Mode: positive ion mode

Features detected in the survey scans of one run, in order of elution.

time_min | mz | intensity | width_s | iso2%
15.63 | 652.679 | 6.5e1 | 3 | -
15.63 | 659.620 | 3.8e1 | 9 | -
15.63 | 136.022 | 2.1e1 | 6 | -
15.64 | 572.518 | 5.9e1 | 6 | -
15.64 | 728.715 | 3.1e1 | 6 | -
15.64 | 464.426 | 2.6e1 | 5 | -
15.64 | 574.542 | 1.1e2 | 30 | -
15.64 | 560.522 | 1.1e2 | 3 | -
15.64 | 496.486 | 8.8e1 | 2 | -
15.64 | 490.444 | 3.0e1 | 6 | -
15.65 | 660.659 | 9.7e1 | 7 | -
15.65 | 539.547 | 8.2e1 | 10 | -
15.65 | 591.565 | 7.7e1 | 3 | -
15.65 | 586.538 | 6.7e1 | 7 | -
15.65 | 639.653 | 3.8e1 | 3 | -
15.66 | 602.582 | 1.1e2 | 12 | -
15.66 | 551.549 | 8.5e1 | 6 | -
15.66 | 656.618 | 6.1e1 | 4 | -
15.66 | 504.460 | 3.6e1 | 5 | -
15.66 | 110.021 | 2.1e1 | 2 | -
15.67 | 511.506 | 4.6e1 | 7 | -
15.67 | 712.670 | 3.3e1 | 4 | -
15.67 | 468.472 | 3.2e1 | 3 | -
15.67 | 138.979 | 2.7e1 | 7 | -
15.68 | 581.583 | 7.4e1 | 7 | -
15.68 | 518.487 | 4.9e1 | 3 | -
15.68 | 745.738 | 1.8e1 | 3 | -
15.69 | 526.533 | 1.1e2 | 8 | -
15.69 | 512.522 | 9.1e1 | 8 | -
15.69 | 140.997 | 7.9e1 | 6 | -
15.69 | 494.476 | 7.4e1 | 15 | -
15.69 | 595.596 | 6.9e1 | 6 | -
15.69 | 642.597 | 6.7e1 | 6 | -
15.69 | 718.725 | 4.5e1 | 5 | -
15.69 | 629.192 | 2.1e1 | 5 | -
15.69 | 582.599 | 1.2e2 | 19 | -
15.69 | 644.624 | 9.1e1 | 5 | -
15.69 | 313.275 | 9.0e1 | 4 | -
15.69 | 658.635 | 7.9e1 | 11 | -
15.69 | 595.605 | 7.1e1 | 8 | -
15.69 | 145.959 | 4.3e1 | 10 | -
15.69 | 707.692 | 2.5e1 | 6 | -
15.69 | 782.755 | 1.6e1 | 4 | -
15.70 | 591.583 | 7.8e1 | 4 | -
15.70 | 603.581 | 5.4e1 | 4 | -
15.71 | 510.503 | 1.0e2 | 4 | -
15.71 | 535.504 | 5.2e1 | 4 | -
15.71 | 667.686 | 3.1e1 | 6 | -
15.71 | 507.488 | 2.9e1 | 12 | -
15.72 | 609.611 | 8.0e1 | 6 | -
15.72 | 678.699 | 6.6e1 | 4 | -
15.72 | 702.688 | 4.9e1 | 4 | -
15.72 | 468.460 | 4.6e1 | 6 | -
15.72 | 226.959 | 3.9e1 | 5 | -
15.72 | 530.479 | 3.9e1 | 5 | -
15.72 | 473.235 | 3.3e1 | 7 | -
15.72 | 733.716 | 2.7e1 | 4 | -
15.73 | 618.605 | 1.3e2 | 8 | -
15.73 | 508.494 | 9.6e1 | 5 | -
15.73 | 529.256 | 9.0e1 | 5 | -
15.73 | 365.280 | 8.1e1 | 6 | -
15.73 | 546.513 | 7.9e1 | 7 | -
15.73 | 688.689 | 6.8e1 | 3 | -
15.73 | 655.579 | 2.9e1 | 5 | -
15.74 | 636.658 | 1.2e2 | 9 | -
15.74 | 632.618 | 1.1e2 | 4 | -
15.74 | 607.597 | 9.0e1 | 6 | -
15.74 | 676.682 | 8.7e1 | 10 | -
15.74 | 674.664 | 8.4e1 | 5 | -
15.74 | 523.502 | 4.8e1 | 3 | -
15.74 | 365.113 | 4.1e1 | 7 | -
15.74 | 697.170 | 2.1e1 | 9 | -
15.74 | 628.596 | 7.7e1 | 11 | -
15.74 | 652.666 | 7.6e1 | 4 | -
15.74 | 692.702 | 6.4e1 | 7 | -
15.74 | 595.236 | 5.9e1 | 3 | -
15.74 | 535.514 | 5.6e1 | 3 | -
15.74 | 587.546 | 4.1e1 | 5 | -
15.74 | 483.476 | 3.3e1 | 9 | -
15.74 | 732.761 | 3.2e1 | 5 | -
15.75 | 447.262 | 1.1e2 | 10 | -
15.75 | 555.572 | 7.5e1 | 6 | -
15.75 | 572.529 | 7.0e1 | 5 | -
15.75 | 680.683 | 5.7e1 | 5 | -
15.76 | 624.641 | 1.2e2 | 4 | -
15.76 | 103.957 | 2.7e1 | 9 | -
15.77 | 648.645 | 1.2e2 | 5 | -
15.77 | 574.543 | 1.1e2 | 5 | -
15.77 | 506.474 | 6.5e1 | 4 | -
15.77 | 243.896 | 4.2e1 | 6 | -
15.77 | 223.994 | 4.0e1 | 4 | -
15.78 | 616.596 | 1.1e2 | 11 | -
15.78 | 397.223 | 8.9e1 | 4 | -
15.78 | 690.695 | 7.4e1 | 6 | -
15.78 | 649.664 | 7.2e1 | 5 | -
15.78 | 141.986 | 6.8e1 | 10 | -
15.78 | 448.245 | 2.9e1 | 5 | -
15.79 | 553.549 | 9.4e1 | 6 | -
15.79 | 659.629 | 6.2e1 | 6 | -
15.79 | 639.658 | 5.9e1 | 4 | -
